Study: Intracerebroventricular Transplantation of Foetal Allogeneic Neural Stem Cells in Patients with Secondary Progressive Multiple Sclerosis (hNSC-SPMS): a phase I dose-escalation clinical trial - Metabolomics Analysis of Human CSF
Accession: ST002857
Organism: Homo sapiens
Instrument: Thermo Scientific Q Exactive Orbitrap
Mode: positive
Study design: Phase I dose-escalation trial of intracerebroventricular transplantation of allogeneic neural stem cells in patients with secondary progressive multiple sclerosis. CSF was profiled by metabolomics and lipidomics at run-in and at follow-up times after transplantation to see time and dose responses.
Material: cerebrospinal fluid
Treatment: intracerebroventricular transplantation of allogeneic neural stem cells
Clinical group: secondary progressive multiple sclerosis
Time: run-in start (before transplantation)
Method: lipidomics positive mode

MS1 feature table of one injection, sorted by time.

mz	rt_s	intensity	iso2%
399.1657	257	1.8e4	-
421.2499	257	1.6e4	-
520.1860	257	1.2e4	-
135.0805	259	1.1e5	-
225.1962	259	5.2e4	-
252.1674	259	4.7e4	-
417.1319	259	3.8e4	-
472.1318	259	2.5e4	-
367.3767	259	1.7e4	-
237.0643	259	1.4e4	-
519.2358	259	1.2e4	-
419.2621	260	1.7e5	-
435.1423	260	1.4e5	-
437.1388	260	6.3e4	-
299.1642	260	5.9e4	-
264.1476	260	3.7e4	-
490.3165	260	3.1e4	-
493.2587	260	2.8e4	-
643.3464	260	2.7e4	-
225.2092	260	2.6e4	-
222.0649	260	2.0e4	-
241.1733	260	1.9e4	-
526.1911	260	1.6e4	-
493.1009	260	1.6e4	-
217.0120	260	1.5e4	-
220.1031	261	6.4e4	-
441.1758	261	3.9e4	-
204.1165	261	3.4e4	-
502.2357	261	2.9e4	-
257.1683	261	2.8e4	-
401.1960	261	2.2e4	-
362.1044	261	1.5e4	-
444.1504	261	1.5e4	-
348.0990	261	1.5e4	-
436.2337	262	1.4e5	-
251.1279	262	6.3e4	-
243.1191	262	3.6e4	-
401.2323	262	2.4e4	-
220.1395	262	1.6e4	-
251.1642	264	2.6e5	-
198.2047	264	1.1e5	-
203.0932	264	3.4e4	-
467.2434	264	2.7e4	-
480.9268	264	2.0e4	-
614.4837	264	1.8e4	-
279.2320	264	1.6e4	-
549.2350	264	1.4e4	-
144.1020	264	1.4e4	-
341.1749	265	6.9e4	-
228.0197	265	4.3e4	-
200.1646	265	2.9e4	-
575.3201	265	2.5e4	-
198.1854	265	1.9e4	-
219.0740	265	1.4e4	-
461.1836	265	1.4e4	-
239.2250	265	1.3e4	-
437.2730	266	2.4e5	-
526.3167	266	2.0e5	-
467.2624	266	1.2e5	-
248.0348	266	2.8e4	-
457.1993	266	2.2e4	-
734.3896	266	2.2e4	-
575.1054	266	2.1e4	-
302.3054	266	2.1e4	-
644.9326	266	1.7e4	-
240.1027	266	1.5e4	-
480.3230	268	3.1e4	-
501.2334	268	2.9e4	-
526.2817	268	2.8e4	-
387.1804	268	2.0e4	-
762.4571	268	1.4e4	-
642.2102	268	1.3e4	-
597.2242	268	1.2e4	-
141.1387	269	9.6e4	-
238.1055	269	3.3e4	-
379.1307	269	1.7e4	-
460.1280	269	1.7e4	-
195.1858	269	1.5e4	-
444.1508	269	1.5e4	-
768.4113	269	1.4e4	-
131.1626	269	1.3e4	-
311.3139	269	1.2e4	-
262.1501	270	1.9e5	-
512.4161	270	2.2e4	-
238.0696	270	1.7e4	-
288.2533	270	1.7e4	-
170.1541	272	3.7e4	-
382.9497	272	2.0e4	-
671.2435	272	1.8e4	-
359.1857	272	1.4e4	-
247.0508	273	1.9e5	-
226.1802	273	4.2e4	-
290.2690	273	3.7e4	-
239.1009	273	3.3e4	-
610.1845	273	1.7e4	-
442.1784	273	1.5e4	-
169.1700	274	2.5e5	-
477.1892	274	5.9e4	-
274.2741	274	5.8e4	-
209.2013	274	4.3e4	-
156.1578	274	3.1e4	-
204.1165	274	2.9e4	-
470.1350	274	2.9e4	-
504.2081	274	2.8e4	-
193.0066	274	2.7e4	-
450.2490	274	2.5e4	-
420.2649	274	2.4e4	-
694.9875	274	2.2e4	-
438.1417	274	2.1e4	-
156.1384	274	1.8e4	-
669.2216	274	1.6e4	-
146.1177	274	1.6e4	-
260.0809	274	1.4e4	-
590.4269	274	1.4e4	-
437.2374	276	3.5e4	-
482.4053	276	3.2e4	-
397.1419	276	2.6e4	-
493.1666	276	2.3e4	-
284.1858	276	1.7e4	-
546.4003	276	1.5e4	-
642.3427	277	6.6e4	-
430.2439	277	1.8e4	-
439.1884	277	1.7e4	-
221.1348	277	1.5e4	-
556.4423	277	1.5e4	-
290.0817	278	8.3e4	-
360.2078	278	5.1e4	-
271.0507	278	4.6e4	-
479.1857	278	3.0e4	-
538.3166	278	2.9e4	-
433.1086	278	2.9e4	-
212.0374	278	2.7e4	-
288.0661	278	1.6e4	-
470.0905	278	1.5e4	-
776.9910	278	1.5e4	-
245.1860	278	1.4e4	-
401.1595	278	1.2e4	-
184.1891	279	6.8e4	-
192.1099	279	5.8e4	-
419.2265	279	4.0e4	-
204.0198	279	3.5e4	-
184.1698	279	3.3e4	-
430.2590	279	3.3e4	-
497.1536	279	1.7e4	-
220.1696	279	1.6e4	-
241.1733	279	1.4e4	-
485.2730	281	2.4e5	-
396.2287	281	7.8e4	-
574.3166	281	5.7e4	-
525.1891	281	4.1e4	55
170.1733	281	2.9e4	-
394.3460	281	1.7e4	-
421.2504	281	1.3e4	-
462.1611	282	6.3e4	-
248.0507	282	2.0e4	-
231.0684	282	1.9e4	-
451.1197	283	6.1e4	33
478.1385	283	4.3e4	-
678.3638	283	4.2e4	-
255.1035	285	4.3e4	-
278.1277	285	3.1e4	-
457.1531	285	2.6e4	-
259.0967	285	2.2e4	-
343.2955	285	2.0e4	-
351.0016	285	2.0e4	-
221.1236	286	2.6e5	15
175.0644	286	2.0e5	-
218.1067	286	1.9e5	-
140.0020	286	1.9e5	-
218.0702	286	1.7e5	-
235.1220	286	1.7e5	-
301.0448	286	1.7e5	-
159.0330	286	1.6e5	-
237.1376	286	1.6e5	-
177.0801	286	1.5e5	-
319.0556	286	1.4e5	-
342.0715	286	1.4e5	-
260.1537	286	1.3e5	-
459.1867	286	1.2e5	-
217.1114	286	1.1e5	-
326.0940	286	1.1e5	-
303.0780	286	1.1e5	-
146.1541	286	1.1e5	-
237.1012	286	1.1e5	-
158.0491	286	1.0e5	-
279.1845	286	9.9e4	-
277.1690	286	9.5e4	-
249.2539	286	8.7e4	-
216.0911	286	8.6e4	-
279.1119	286	7.7e4	-
204.0902	286	7.0e4	-
475.1647	286	6.9e4	-
236.0726	286	6.6e4	-
258.1381	286	6.5e4	-
241.1229	286	6.0e4	-
235.2382	286	5.9e4	-
321.0801	286	5.8e4	-
239.1260	286	5.8e4	-
198.0804	286	5.5e4	-
199.0392	286	5.2e4	-
179.0479	286	5.1e4	-
199.0758	286	4.6e4	-
256.1844	286	4.5e4	-
201.1086	286	4.4e4	-
323.0772	286	4.3e4	-
195.0543	286	4.1e4	-
230.2480	286	3.7e4	-
266.1451	286	3.7e4	-
222.0650	286	3.5e4	-
282.1228	286	3.2e4	-
222.0924	286	2.9e4	-
348.0990	286	2.6e4	-
368.4255	286	2.4e4	-
205.0672	286	2.1e4	-
181.0287	287	2.3e5	-
178.0502	287	2.0e5	-
165.0512	287	1.9e5	-
161.0661	287	1.7e5	-
158.0116	287	1.5e5	-
185.0829	287	1.5e5	-
220.0280	287	1.5e5	-
241.0862	287	1.4e5	-
225.1086	287	1.3e5	-
161.0145	287	1.3e5	-
241.0363	287	1.1e5	-
155.9956	287	1.1e5	-
140.9859	287	1.0e5	-
197.0222	287	1.0e5	-
160.0169	287	9.1e4	-
143.0553	287	9.0e4	-
180.0455	287	8.6e4	-
305.1101	287	8.1e4	-
157.9748	287	7.6e4	-
176.9833	287	7.4e4	-
216.0533	287	7.2e4	-
158.9726	287	6.5e4	-
201.0975	287	6.0e4	-
237.0641	287	5.8e4	-
261.1551	287	5.4e4	-
160.0067	287	5.3e4	-
247.1140	287	5.0e4	-
142.0351	287	4.9e4	-
238.0613	287	4.9e4	-
221.1600	287	4.8e4	-
261.1811	287	4.6e4	-
179.0767	287	4.5e4	-
157.9911	287	4.5e4	-
496.3403	287	4.1e4	-
216.0280	287	3.9e4	-
142.9914	287	3.7e4	-
159.9702	287	3.4e4	-
217.0120	287	2.5e4	-
370.2467	287	2.0e4	-
236.0426	287	1.6e4	-
141.9836	289	1.9e5	-
181.0147	289	1.7e5	-
247.1668	289	1.2e5	-
175.9855	289	9.4e4	-
183.0102	289	8.9e4	-
140.9959	289	7.9e4	-
204.9939	289	6.6e4	-
175.0014	289	6.4e4	-
182.0224	289	5.8e4	-
177.9809	289	4.3e4	-
257.9330	289	4.2e4	-
239.9779	289	3.4e4	-
262.8885	289	3.2e4	-
220.9712	289	2.5e4	-
280.9544	290	4.6e4	-
146.1653	290	4.2e4	-
362.9576	290	3.5e4	-
140.1047	291	3.5e4	-
